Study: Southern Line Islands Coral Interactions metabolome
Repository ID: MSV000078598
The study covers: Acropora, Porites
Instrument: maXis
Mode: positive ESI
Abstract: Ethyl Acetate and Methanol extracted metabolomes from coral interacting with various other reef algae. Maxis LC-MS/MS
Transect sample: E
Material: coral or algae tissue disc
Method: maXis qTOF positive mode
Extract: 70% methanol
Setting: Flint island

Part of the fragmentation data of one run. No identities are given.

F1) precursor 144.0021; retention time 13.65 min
15-100% at m/z 97.990 103.956 104.009 114.953 117.930 118.064 134.941.

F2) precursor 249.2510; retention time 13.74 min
15-100% at m/z 110.070 128.982 135.051 136.073 138.965 140.948 152.949 160.904 167.918 170.098 177.916 178.918 185.935 202.997 224.939 227.949 232.855.

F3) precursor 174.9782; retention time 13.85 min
15-100% at m/z 66.956 97.914 102.091 113.146 120.955 131.045 138.952 140.950 142.017 143.943 146.081 148.075 156.964 159.099 173.007.

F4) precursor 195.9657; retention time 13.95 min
15-100% at m/z 98.978 101.952 115.060 116.934 116.975 120.956 130.963 136.924 138.952 156.959 157.955 160.049 170.960 174.975 175.007 175.031 175.983.
0-15% at m/z 179.043.

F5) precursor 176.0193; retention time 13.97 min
15-100% at m/z 88.979 93.904 100.956 120.940 121.947 134.917 134.942 136.971 138.950 140.947 140.964 142.951 146.844 156.969 157.194 157.956 158.973 160.102.

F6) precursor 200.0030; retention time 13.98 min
15-100% at m/z 101.942 106.987 115.971 116.933 120.920 120.958 122.950 128.919 138.957 140.958 141.944 149.906 156.964 157.956 158.960 158.983 169.040 174.969 175.970 176.980 190.997 193.008.
0-15% at m/z 151.830 163.093 167.953.
